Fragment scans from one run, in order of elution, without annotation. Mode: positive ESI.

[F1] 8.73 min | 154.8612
mz <- c(92.966, 96.961, 108.962, 111.013, 111.044, 111.999, 113.963, 120.024, 127.050, 127.075, 127.086, 137.060, 138.055)
intensity <- c(0.091, 0.046, 0.042, 0.061, 0.125, 0.066, 0.050, 1.000, 0.051, 0.119, 0.046, 0.076, 0.212)

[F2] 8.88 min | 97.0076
mz <- c(60.986, 78.997, 97.008)
intensity <- c(0.057, 1.000, 0.119)

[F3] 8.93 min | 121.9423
mz <- c(104.009, 120.024)
intensity <- c(0.228, 1.000)

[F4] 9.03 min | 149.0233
mz <- c(120.024, 121.008, 121.029, 121.101, 127.950, 133.014, 136.955)
intensity <- c(1.000, 0.063, 0.160, 0.048, 0.048, 0.053, 0.113)

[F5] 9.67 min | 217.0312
mz <- c(111.044, 120.024, 127.050, 154.010, 155.070, 173.081, 197.014, 199.097)
intensity <- c(0.057, 0.092, 0.079, 0.076, 1.000, 0.420, 0.049, 0.433)

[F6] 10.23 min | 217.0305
mz <- c(111.044, 111.080, 120.024, 127.050, 154.010, 155.070, 173.081, 197.014, 199.097)
intensity <- c(0.054, 0.047, 0.059, 0.040, 0.056, 1.000, 0.422, 0.042, 0.433)

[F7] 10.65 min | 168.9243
mz <- c(120.024, 125.974, 127.039, 132.024, 135.055, 136.063, 137.035, 139.953, 141.024, 141.066, 142.008, 150.915, 151.050, 151.075, 152.058, 158.963, 160.019, 168.925)
intensity <- c(0.777, 0.935, 0.065, 0.049, 0.105, 1.000, 0.048, 0.091, 0.061, 0.083, 0.154, 0.076, 0.069, 0.053, 0.151, 0.075, 0.051, 0.763)

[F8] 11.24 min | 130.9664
mz <- c(112.956, 120.024, 130.966)
intensity <- c(1.000, 0.285, 0.491)

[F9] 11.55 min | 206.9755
mz <- c(97.040, 109.016, 120.024, 125.035, 126.042, 160.990, 163.953, 165.912, 183.922, 188.938, 189.163, 190.014)
intensity <- c(0.077, 0.077, 0.237, 0.175, 0.235, 0.056, 0.354, 0.526, 0.160, 0.095, 0.044, 1.000)

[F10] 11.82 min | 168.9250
mz <- c(105.935, 120.024, 125.974, 126.055, 127.039, 135.055, 136.063, 137.034, 139.953, 140.953, 141.066, 150.914, 151.075, 152.058, 168.925)
intensity <- c(0.040, 0.854, 0.833, 0.047, 0.118, 0.080, 1.000, 0.040, 0.098, 0.095, 0.060, 0.103, 0.078, 0.181, 0.875)

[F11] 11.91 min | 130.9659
mz <- c(112.956, 120.024, 130.966)
intensity <- c(1.000, 0.333, 0.518)

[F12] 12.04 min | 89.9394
mz <- c(68.993, 72.081, 73.084, 73.927, 74.001, 74.089, 77.999, 78.999, 82.996, 87.004, 88.005, 88.110)
intensity <- c(0.053, 1.000, 0.173, 0.050, 0.047, 0.041, 0.748, 0.105, 0.509, 0.314, 0.052, 0.059)

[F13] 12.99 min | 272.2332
mz <- c(100.076, 120.024, 124.063, 148.051, 150.030, 191.056, 193.930, 200.092, 201.974, 228.123, 244.777, 245.970, 247.903, 254.988, 255.134, 255.176, 255.955, 256.006)
intensity <- c(0.127, 1.000, 0.066, 0.075, 0.121, 0.253, 0.302, 0.082, 0.146, 0.179, 0.079, 0.136, 0.090, 0.117, 0.392, 0.075, 0.098, 0.498)

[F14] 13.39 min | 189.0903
mz <- c(120.024, 142.987, 145.006, 145.042)
intensity <- c(0.177, 0.048, 0.106, 1.000)

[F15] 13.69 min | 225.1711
mz <- c(98.096, 105.034, 120.024, 143.118, 147.044, 152.107, 179.910, 196.133, 198.149, 207.149, 208.133, 208.170)
intensity <- c(0.542, 0.137, 0.105, 0.118, 0.126, 0.129, 0.092, 0.227, 0.075, 1.000, 0.312, 0.146)

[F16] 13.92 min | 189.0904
mz <- c(120.024, 127.963, 145.006, 145.042)
intensity <- c(0.119, 0.060, 0.145, 1.000)

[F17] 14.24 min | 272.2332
mz <- c(120.024, 128.143, 226.928, 237.196, 255.170, 255.207)
intensity <- c(0.070, 0.145, 0.229, 0.043, 1.000, 0.062)

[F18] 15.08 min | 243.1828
mz <- c(173.123, 193.139, 196.954, 215.152, 226.144)
intensity <- c(0.082, 1.000, 0.118, 0.193, 0.051)

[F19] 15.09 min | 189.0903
mz <- c(91.024, 119.974, 120.024, 129.102, 142.986, 145.006, 145.042)
intensity <- c(0.041, 0.042, 0.082, 0.968, 0.059, 0.212, 1.000)

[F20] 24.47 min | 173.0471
mz <- c(65.017, 69.058, 80.924, 86.084, 111.044, 114.091, 116.980, 122.925, 126.972, 127.889, 128.143, 142.966, 153.929, 155.070, 155.118, 157.197, 161.910)
intensity <- c(0.052, 0.052, 0.070, 0.090, 0.290, 0.120, 0.049, 0.062, 0.080, 0.056, 0.054, 0.089, 0.053, 1.000, 0.232, 0.064, 0.055)

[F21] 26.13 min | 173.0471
mz <- c(79.079, 84.941, 86.084, 88.109, 99.041, 107.039, 111.044, 114.091, 120.024, 126.971, 128.077, 131.952, 140.094, 142.966, 155.070, 155.118, 158.905, 164.947)
intensity <- c(0.068, 0.069, 0.091, 0.070, 0.070, 0.077, 0.360, 0.296, 0.099, 0.167, 0.061, 0.077, 0.196, 0.101, 1.000, 0.312, 0.069, 0.067)

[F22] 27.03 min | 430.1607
mz <- c(136.074, 208.953, 210.951, 219.912, 234.120, 318.922, 319.925, 320.919, 331.796, 341.019, 342.018, 368.077, 385.103, 385.206, 413.076)
intensity <- c(0.040, 0.239, 0.113, 0.041, 0.040, 0.471, 0.132, 1.000, 0.102, 0.040, 0.156, 0.053, 0.905, 0.062, 0.127)

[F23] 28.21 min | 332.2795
mz <- c(114.930, 119.009, 119.954, 120.024, 159.985, 179.960, 188.839, 198.024, 204.876, 209.145, 230.194, 232.853, 264.871, 287.081, 289.200, 290.248, 294.267, 313.881)
intensity <- c(0.069, 0.074, 0.065, 0.113, 0.074, 0.065, 0.071, 0.068, 0.064, 0.068, 0.064, 0.073, 0.063, 0.705, 0.063, 1.000, 0.061, 0.113)

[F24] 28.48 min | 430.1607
mz <- c(208.953, 210.951, 318.922, 319.926, 320.919, 331.796, 341.018, 342.018, 360.029, 368.077, 385.103, 385.207, 413.076)
intensity <- c(0.173, 0.082, 0.562, 0.100, 1.000, 0.075, 0.098, 0.199, 0.046, 0.046, 0.868, 0.058, 0.133)

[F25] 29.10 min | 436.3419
mz <- c(159.102, 160.104, 226.192, 251.149, 252.109, 252.152, 322.918, 324.914, 336.228, 337.232, 337.972, 343.151, 344.155, 361.163, 362.166, 391.285, 418.192, 418.323)
intensity <- c(0.073, 0.095, 0.133, 0.167, 0.106, 0.277, 0.092, 0.122, 0.195, 0.188, 0.082, 0.185, 1.000, 0.143, 0.505, 0.826, 0.414, 0.076)

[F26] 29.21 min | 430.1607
mz <- c(208.953, 210.950, 318.922, 319.925, 320.919, 331.797, 342.018, 347.849, 360.028, 368.077, 385.103, 385.205, 413.076)
intensity <- c(0.121, 0.040, 0.335, 0.059, 0.586, 0.080, 0.089, 0.057, 0.045, 0.089, 1.000, 0.057, 0.206)

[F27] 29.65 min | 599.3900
mz <- c(184.170, 185.173, 202.108, 216.123, 217.127, 298.201, 299.205, 302.196, 303.200, 385.270, 386.273, 459.270, 460.273, 467.348, 468.351, 499.301, 500.305)
intensity <- c(0.176, 0.096, 0.049, 0.655, 0.219, 0.417, 0.323, 0.342, 0.180, 0.090, 0.130, 0.156, 0.112, 0.197, 0.300, 0.681, 1.000)

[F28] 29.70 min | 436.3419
mz <- c(226.192, 251.104, 251.149, 252.108, 252.153, 270.117, 322.916, 324.913, 336.228, 337.232, 337.972, 343.152, 344.155, 362.166, 391.284, 417.325, 418.192, 418.325)
intensity <- c(0.104, 0.089, 0.149, 0.090, 0.306, 0.084, 0.122, 0.169, 0.267, 0.339, 0.077, 0.118, 0.683, 0.338, 1.000, 0.094, 0.196, 0.100)

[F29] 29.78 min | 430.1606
mz <- c(208.953, 318.922, 319.925, 320.919, 331.797, 342.018, 360.028, 368.077, 385.103, 385.207, 413.077)
intensity <- c(0.135, 0.281, 0.073, 0.514, 0.063, 0.117, 0.041, 0.062, 1.000, 0.064, 0.183)

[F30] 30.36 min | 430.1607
mz <- c(208.953, 318.922, 319.925, 320.919, 342.019, 368.076, 385.103, 385.206, 413.077)
intensity <- c(0.100, 0.260, 0.048, 0.381, 0.077, 0.063, 1.000, 0.073, 0.181)

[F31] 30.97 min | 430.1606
mz <- c(208.953, 318.922, 320.919, 331.795, 342.018, 368.077, 385.103, 385.206, 413.077)
intensity <- c(0.066, 0.164, 0.364, 0.044, 0.057, 0.059, 1.000, 0.064, 0.234)

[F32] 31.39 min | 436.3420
mz <- c(117.995, 209.165, 210.149, 210.168, 211.152, 226.192, 227.195, 245.284, 253.050, 322.916, 323.918, 324.914, 336.228, 337.232, 362.167, 374.703, 391.284, 418.326)
intensity <- c(0.057, 0.115, 0.173, 0.066, 0.104, 0.306, 0.286, 0.057, 0.057, 0.127, 0.095, 0.120, 0.497, 1.000, 0.100, 0.057, 0.425, 0.471)

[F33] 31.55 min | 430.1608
mz <- c(208.953, 318.922, 319.925, 320.919, 342.017, 368.077, 385.103, 385.205, 395.065, 399.776, 413.077)
intensity <- c(0.071, 0.290, 0.045, 0.488, 0.063, 0.061, 1.000, 0.047, 0.046, 0.070, 0.537)

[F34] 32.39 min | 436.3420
mz <- c(120.023, 209.165, 210.149, 210.169, 226.191, 227.195, 322.916, 323.921, 324.913, 335.730, 336.228, 337.232, 344.155, 389.855, 391.284, 417.323, 418.326, 436.339)
intensity <- c(0.057, 0.189, 0.133, 0.089, 0.436, 0.282, 0.105, 0.053, 0.130, 0.098, 0.631, 1.000, 0.062, 0.054, 0.326, 0.145, 0.461, 0.050)

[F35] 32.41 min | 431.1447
mz <- c(208.953, 318.922, 320.919, 385.243, 386.087, 395.066, 412.281, 413.077)
intensity <- c(0.046, 0.150, 0.327, 0.062, 1.000, 0.050, 0.062, 0.430)

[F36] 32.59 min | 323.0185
mz <- c(251.034, 295.024, 304.024, 305.027, 323.019)
intensity <- c(0.050, 0.067, 1.000, 0.283, 0.407)

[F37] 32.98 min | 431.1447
mz <- c(208.953, 318.922, 320.919, 386.087, 413.077)
intensity <- c(0.048, 0.140, 0.303, 1.000, 0.275)

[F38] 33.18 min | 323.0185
mz <- c(304.024, 305.028, 323.019)
intensity <- c(1.000, 0.177, 0.177)

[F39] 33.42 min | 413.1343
mz <- c(368.076, 377.113, 395.065, 395.124)
intensity <- c(1.000, 0.060, 0.052, 0.486)

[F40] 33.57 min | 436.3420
mz <- c(209.165, 210.149, 210.169, 211.152, 226.192, 227.195, 322.250, 322.917, 324.913, 336.228, 337.232, 391.284, 417.322, 418.326, 436.337)
intensity <- c(0.214, 0.104, 0.084, 0.055, 0.374, 0.218, 0.049, 0.044, 0.059, 0.636, 1.000, 0.069, 0.136, 0.375, 0.060)

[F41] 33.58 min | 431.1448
mz <- c(318.922, 320.919, 386.087, 413.077)
intensity <- c(0.066, 0.136, 1.000, 0.234)

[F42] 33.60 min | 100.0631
mz <- c(62.959, 70.952, 71.890, 72.068, 77.108, 85.919)
intensity <- c(0.047, 0.043, 0.042, 1.000, 0.049, 0.047)

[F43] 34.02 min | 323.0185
mz <- c(251.034, 295.024, 304.024, 305.028, 323.019)
intensity <- c(0.055, 0.067, 1.000, 0.230, 0.518)

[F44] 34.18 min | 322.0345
mz <- c(303.040, 304.024, 322.035)
intensity <- c(0.101, 1.000, 0.149)

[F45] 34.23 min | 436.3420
mz <- c(209.165, 210.149, 210.168, 211.152, 226.191, 227.195, 228.160, 326.280, 336.228, 337.232, 417.322, 418.326, 436.337)
intensity <- c(0.261, 0.196, 0.139, 0.075, 0.579, 0.264, 0.048, 0.053, 0.997, 1.000, 0.246, 0.444, 0.056)

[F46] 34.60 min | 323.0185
mz <- c(251.034, 295.024, 304.024, 305.028, 323.019)
intensity <- c(0.092, 0.114, 1.000, 0.228, 0.751)

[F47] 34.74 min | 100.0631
mz <- c(52.010, 61.022, 72.068, 78.092, 79.081, 89.919)
intensity <- c(0.053, 0.047, 1.000, 0.051, 0.058, 0.042)

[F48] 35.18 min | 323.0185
mz <- c(251.034, 295.024, 304.024, 305.028, 306.076, 323.019)
intensity <- c(0.109, 0.139, 1.000, 0.247, 0.051, 0.804)

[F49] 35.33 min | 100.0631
mz <- c(50.011, 52.060, 57.949, 62.089, 72.068, 80.904)
intensity <- c(0.054, 0.055, 0.050, 0.056, 1.000, 0.068)

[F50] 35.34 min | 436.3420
mz <- c(209.165, 210.149, 210.168, 211.152, 226.191, 227.195, 335.244, 336.228, 337.232, 417.322, 418.326, 436.336)
intensity <- c(0.230, 0.179, 0.092, 0.068, 0.525, 0.250, 0.051, 1.000, 0.883, 0.267, 0.397, 0.061)

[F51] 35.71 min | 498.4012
mz <- c(244.203, 255.171, 337.213, 354.240, 371.303, 470.372, 480.356, 481.340)
intensity <- c(0.073, 0.088, 0.117, 0.161, 0.122, 0.122, 0.264, 1.000)

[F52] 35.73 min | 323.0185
mz <- c(251.034, 295.024, 304.024, 305.028, 306.076, 323.019)
intensity <- c(0.140, 0.212, 0.914, 0.255, 0.058, 1.000)

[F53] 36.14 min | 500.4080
mz <- c(209.152, 308.723, 338.215, 344.333, 355.242, 383.237, 386.321, 438.316, 446.287, 455.235, 455.301, 455.350, 456.326, 464.296, 482.098, 482.306, 483.288, 483.320)
intensity <- c(0.041, 0.041, 0.156, 0.047, 0.080, 0.160, 0.090, 0.050, 0.059, 0.042, 0.043, 0.058, 0.146, 0.132, 0.053, 1.000, 0.050, 0.049)

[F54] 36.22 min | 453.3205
mz <- c(209.165, 210.149, 226.192, 336.229, 417.323, 435.334, 436.337)
intensity <- c(0.139, 0.048, 0.082, 0.162, 0.040, 1.000, 0.154)

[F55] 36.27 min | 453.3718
mz <- c(209.166, 226.193, 336.230, 435.336)
intensity <- c(0.118, 0.057, 0.130, 1.000)

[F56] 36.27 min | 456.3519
mz <- c(209.165, 210.168, 211.152, 211.172, 226.191, 227.195, 337.232, 338.234, 419.329, 435.333, 437.339, 456.352)
intensity <- c(0.166, 0.205, 0.044, 0.091, 0.054, 0.063, 0.099, 0.172, 0.073, 0.046, 1.000, 0.841)

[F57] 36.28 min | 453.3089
mz <- c(209.165, 226.192, 336.228, 435.333)
intensity <- c(0.124, 0.059, 0.138, 1.000)

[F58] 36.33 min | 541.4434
mz <- c(201.102, 383.237, 388.400, 432.089, 450.315, 453.344, 455.317, 465.309, 466.310, 485.330, 486.336, 496.321, 497.355, 506.109, 523.112, 523.245, 523.332, 524.118)
intensity <- c(0.742, 0.112, 0.066, 0.058, 0.087, 1.000, 0.188, 0.057, 0.089, 0.128, 0.197, 0.080, 0.138, 0.193, 0.164, 0.056, 0.527, 0.122)

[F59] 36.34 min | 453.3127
mz <- c(209.165, 226.192, 336.228, 435.333)
intensity <- c(0.110, 0.046, 0.102, 1.000)

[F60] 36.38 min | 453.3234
mz <- c(209.166, 226.193, 336.230, 435.336)
intensity <- c(0.120, 0.062, 0.133, 1.000)

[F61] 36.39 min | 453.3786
mz <- c(209.165, 226.192, 336.228, 435.333)
intensity <- c(0.110, 0.056, 0.114, 1.000)

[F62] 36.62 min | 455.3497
mz <- c(209.165, 210.149, 210.168, 211.152, 226.191, 227.195, 327.284, 336.228, 337.232, 418.326, 436.336, 437.339, 455.349)
intensity <- c(0.232, 0.061, 0.219, 0.057, 0.080, 0.074, 0.037, 0.075, 0.226, 0.082, 0.881, 0.086, 1.000)

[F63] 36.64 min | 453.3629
mz <- c(209.165, 226.192, 336.229, 435.334)
intensity <- c(0.117, 0.057, 0.130, 1.000)

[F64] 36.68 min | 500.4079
mz <- c(337.214, 338.216, 355.243, 356.227, 383.238, 438.319, 446.287, 455.298, 455.355, 456.327, 464.297, 482.109, 482.308)
intensity <- c(0.046, 0.106, 0.058, 0.048, 0.134, 0.060, 0.077, 0.051, 0.048, 0.094, 0.161, 0.094, 1.000)

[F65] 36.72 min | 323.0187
mz <- c(251.034, 295.024, 304.024, 305.028, 323.019)
intensity <- c(0.150, 0.215, 0.465, 0.114, 1.000)

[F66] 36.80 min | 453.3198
mz <- c(209.165, 226.192, 336.228, 435.333)
intensity <- c(0.124, 0.066, 0.142, 1.000)

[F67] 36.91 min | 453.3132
mz <- c(209.165, 226.192, 336.229, 435.334)
intensity <- c(0.131, 0.070, 0.141, 1.000)

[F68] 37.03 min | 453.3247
mz <- c(209.166, 210.150, 226.193, 336.230, 417.325, 435.336, 436.339)
intensity <- c(0.141, 0.045, 0.080, 0.164, 0.041, 1.000, 0.108)

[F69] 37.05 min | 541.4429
mz <- c(201.102, 202.106, 222.026, 321.030, 336.219, 432.091, 453.343, 506.106, 523.111, 523.146, 523.331, 524.116, 524.344)
intensity <- c(1.000, 0.125, 0.043, 0.048, 0.092, 0.047, 0.157, 0.190, 0.411, 0.079, 0.054, 0.110, 0.183)

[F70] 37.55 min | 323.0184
mz <- c(251.034, 295.024, 304.024, 305.028, 306.076, 323.019)
intensity <- c(0.153, 0.205, 0.455, 0.105, 0.019, 1.000)

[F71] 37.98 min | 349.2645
mz <- c(276.728, 277.229, 321.051, 340.259, 340.761, 343.307)
intensity <- c(0.255, 0.047, 0.146, 1.000, 0.283, 0.045)

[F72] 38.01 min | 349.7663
mz <- c(276.728, 303.040, 321.051, 322.035, 331.071, 340.259, 340.761)
intensity <- c(0.194, 0.050, 0.180, 0.141, 0.042, 1.000, 0.215)

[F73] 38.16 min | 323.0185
mz <- c(251.034, 295.024, 304.024, 305.028, 306.076, 323.019)
intensity <- c(0.155, 0.194, 0.429, 0.117, 0.018, 1.000)

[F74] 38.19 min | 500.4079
mz <- c(210.195, 259.202, 279.943, 337.212, 341.904, 366.816, 369.238, 372.763, 382.859, 450.297, 454.896, 463.369, 481.732, 482.104, 482.322, 491.899)
intensity <- c(0.045, 0.070, 0.046, 0.062, 0.047, 0.041, 0.473, 0.051, 0.051, 0.076, 0.054, 0.049, 0.048, 0.104, 1.000, 0.047)

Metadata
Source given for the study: environmental samples
Instrument: LTQ Orbitrap Velos Pro
Run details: microcosm type: abiotic; setting: Alex Branch stream; material: stream water; treatment: DBNPA biocide; time: day 21; health: hydraulic fracturing impacted
Dataset: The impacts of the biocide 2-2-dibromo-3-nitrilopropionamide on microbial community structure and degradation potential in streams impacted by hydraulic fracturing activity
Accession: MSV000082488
